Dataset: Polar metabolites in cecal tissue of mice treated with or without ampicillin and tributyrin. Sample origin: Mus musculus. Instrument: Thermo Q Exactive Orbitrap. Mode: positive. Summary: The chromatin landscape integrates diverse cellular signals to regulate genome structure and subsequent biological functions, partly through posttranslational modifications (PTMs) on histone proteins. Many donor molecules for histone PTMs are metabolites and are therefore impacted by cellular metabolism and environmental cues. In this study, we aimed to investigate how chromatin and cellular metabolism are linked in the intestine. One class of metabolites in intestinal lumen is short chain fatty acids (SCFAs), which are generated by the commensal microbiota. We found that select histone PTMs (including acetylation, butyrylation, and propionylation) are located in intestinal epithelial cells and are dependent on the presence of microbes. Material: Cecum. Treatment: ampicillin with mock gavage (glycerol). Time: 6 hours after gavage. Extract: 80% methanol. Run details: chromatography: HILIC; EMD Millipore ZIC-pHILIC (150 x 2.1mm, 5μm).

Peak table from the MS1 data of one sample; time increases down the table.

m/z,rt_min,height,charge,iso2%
325.160,10.10,2.9e5,1,-
404.155,10.10,9.4e4,-,-
203.102,10.10,9.1e4,-,-
383.166,10.10,8.6e4,-,-
168.096,10.10,8.3e4,-,-
264.098,10.10,7.7e4,-,-
131.089,10.10,7.0e4,-,-
486.189,10.10,2.5e5,-,-
502.162,10.10,1.6e5,1,10
675.294,10.10,6.9e4,1,13
246.095,10.13,2.8e5,-,-
160.133,10.13,1.9e5,-,-
229.118,10.13,1.5e5,-,-
308.091,10.13,1.3e5,-,-
275.160,10.13,1.2e5,-,-
167.089,10.13,1.2e5,-,-
338.341,10.13,1.1e5,-,-
262.069,10.13,9.8e4,-,-
100.039,10.13,8.4e4,-,-
168.090,10.13,8.3e4,-,-
234.134,10.13,7.9e4,-,-
198.087,10.13,7.0e4,-,-
614.172,10.13,7.3e4,-,-
133.069,10.16,1.8e5,-,-
476.177,10.17,1.4e5,1,-
72.044,10.19,1.2e5,-,-
256.165,10.19,8.1e4,-,-
87.063,10.19,6.9e4,-,-
188.128,10.22,6.3e5,1,-
134.081,10.22,4.7e5,-,-
120.065,10.22,3.9e5,-,-
186.087,10.22,2.9e5,-,-
245.161,10.22,2.3e5,1,-
193.097,10.22,2.0e5,-,-
163.116,10.22,1.5e5,-,-
150.076,10.22,1.5e5,-,-
155.118,10.22,1.5e5,-,-
342.202,10.22,1.2e5,-,-
122.081,10.22,9.7e4,-,-
156.102,10.22,7.7e4,-,-
112.075,10.22,7.2e4,-,-
129.102,10.25,6.9e5,1,-
322.143,10.25,6.0e5,1,-
205.101,10.25,2.0e5,-,-
246.134,10.25,8.8e4,-,-
185.128,10.25,8.6e4,-,-
238.128,10.25,7.5e4,-,-
570.234,10.26,1.4e5,-,-
276.144,10.29,6.6e5,1,-
266.075,10.29,4.1e5,1,-
204.134,10.29,4.0e5,-,-
223.107,10.29,1.5e5,-,-
316.137,10.29,1.2e5,-,-
296.160,10.29,1.0e5,-,-
148.043,10.29,7.8e4,-,-
113.047,10.29,7.4e4,-,-
455.181,10.29,4.6e5,1,3
505.243,10.29,1.4e5,-,-
537.241,10.29,9.2e4,1,8
509.161,10.29,8.0e4,-,-
168.065,10.32,3.0e5,-,-
226.180,10.32,7.0e4,-,-
282.048,10.35,3.2e5,1,-
125.107,10.35,1.2e5,-,-
272.124,10.35,8.7e4,-,-
76.039,10.35,8.4e4,-,-
467.251,10.35,1.8e5,-,-
511.292,10.35,8.3e4,1,-
102.055,10.38,6.2e5,-,-
219.134,10.38,3.0e5,-,-
201.087,10.38,1.5e5,-,-
70.065,10.38,9.4e4,-,-
395.142,10.38,9.0e4,-,-
269.124,10.38,7.3e4,-,-
464.207,10.39,8.5e5,1,3
295.158,10.41,7.0e5,-,-
61.011,10.41,3.7e5,-,-
106.048,10.41,2.6e5,-,-
149.082,10.41,2.3e5,-,-
217.118,10.41,1.6e5,-,-
179.131,10.41,1.5e5,-,-
238.107,10.41,1.4e5,-,-
200.103,10.41,1.0e5,-,-
154.097,10.41,9.8e4,-,-
307.122,10.41,9.3e4,-,-
493.119,10.42,1.8e5,1,-
475.144,10.42,1.2e5,1,-
137.046,10.44,7.4e5,-,-
146.980,10.44,4.2e5,-,-
122.096,10.44,3.1e5,-,-
101.071,10.44,2.8e5,-,-
112.087,10.44,2.7e5,-,-
98.071,10.44,2.4e5,-,-
202.180,10.44,2.4e5,-,-
124.087,10.44,1.8e5,-,-
132.077,10.44,1.7e5,-,-
348.170,10.44,1.6e5,-,-
151.096,10.44,1.3e5,-,-
147.076,10.44,1.2e5,-,-
85.028,10.44,1.2e5,-,-
60.056,10.44,9.2e4,-,-
130.123,10.44,8.9e4,-,-
218.139,10.44,8.8e4,-,-
213.094,10.44,8.1e4,-,-
87.055,10.44,7.3e4,-,-
451.230,10.45,2.5e5,1,-
509.093,10.45,2.2e5,1,-
260.053,10.47,4.3e5,-,-
58.065,10.47,3.5e5,-,-
135.044,10.47,2.8e5,-,-
246.145,10.47,1.3e5,-,-
127.015,10.47,1.1e5,-,-
158.165,10.47,1.1e5,-,-
140.044,10.47,1.0e5,-,-
105.051,10.47,7.1e4,-,-
155.069,10.51,7.9e5,-,-
56.050,10.51,7.7e5,1,-
152.070,10.51,7.6e5,-,-
151.058,10.51,7.3e5,-,-
166.107,10.51,7.3e5,1,-
158.068,10.51,7.1e5,-,-
201.052,10.51,6.0e5,-,-
61.011,10.51,5.7e5,-,-
190.012,10.51,4.4e5,-,-
417.245,10.51,3.8e5,-,-
151.055,10.51,2.9e5,-,-
371.148,10.51,2.5e5,-,-
157.071,10.51,1.6e5,-,-
191.085,10.51,1.3e5,-,-
361.146,10.51,1.3e5,-,-
367.096,10.51,1.1e5,-,-
206.094,10.51,1.1e5,-,-
223.034,10.51,1.0e5,-,-
310.176,10.51,1.0e5,-,-
146.060,10.51,9.1e4,-,-
63.017,10.51,8.6e4,-,-
247.129,10.51,8.4e4,-,-
190.120,10.51,7.9e4,-,-
277.199,10.51,7.7e4,-,-
283.116,10.51,7.1e4,-,-
307.165,10.51,6.9e4,-,-
503.119,10.51,8.1e4,1,-
167.093,10.54,8.4e5,-,-
153.057,10.54,2.5e5,-,-
87.026,10.54,2.2e5,-,-
107.065,10.54,1.8e5,-,-
356.146,10.54,1.4e5,-,-
155.075,10.54,9.4e4,-,-
105.067,10.54,9.3e4,-,-
132.081,10.54,9.1e4,-,-
58.065,10.57,3.7e5,-,-
174.039,10.57,3.5e5,-,-
280.139,10.57,3.4e5,-,-
243.053,10.57,2.0e5,-,-
230.186,10.57,2.0e5,-,-
426.187,10.57,1.2e5,-,-
63.017,10.57,8.2e4,-,-
134.031,10.57,7.8e4,-,-
89.071,10.57,7.7e4,-,-
87.063,10.57,7.6e4,-,-
244.079,10.60,5.1e5,1,-
72.974,10.60,4.6e5,-,-
194.117,10.60,4.0e5,-,-
159.092,10.60,1.2e5,-,-
227.079,10.60,9.9e4,-,-
260.197,10.60,9.6e4,-,-
374.108,10.60,9.5e4,-,-
203.102,10.60,7.6e4,-,-
130.065,10.60,7.6e4,-,-
204.028,10.60,7.2e4,-,-
594.259,10.61,9.9e4,1,-
649.297,10.61,8.3e4,1,10
167.093,10.63,7.8e5,-,-
244.111,10.63,2.3e5,1,-
322.187,10.63,1.9e5,-,-
273.048,10.63,1.2e5,-,-
172.097,10.63,9.4e4,-,-
153.041,10.63,8.0e4,-,-
416.184,10.63,7.0e4,-,-
467.189,10.64,4.5e5,1,4
483.163,10.64,3.8e5,1,8
678.277,10.64,2.7e5,1,9
148.060,10.66,4.0e5,-,-
176.128,10.66,3.3e5,-,-
265.143,10.66,2.2e5,1,-
130.602,10.66,1.2e5,-,-
246.095,10.66,1.2e5,-,-
230.102,10.66,8.9e4,-,-
262.069,10.66,8.7e4,-,-
278.211,10.66,7.1e4,-,-
462.234,10.67,2.4e5,1,5
95.060,10.70,2.3e5,-,-
103.086,10.70,1.3e5,-,-
106.050,10.70,1.3e5,-,-
196.097,10.70,1.3e5,-,-
124.039,10.70,9.1e4,-,-
123.068,10.70,8.5e4,-,-
103.050,10.70,6.9e4,-,-
154.134,10.73,5.2e5,-,-
174.076,10.73,1.2e5,-,-
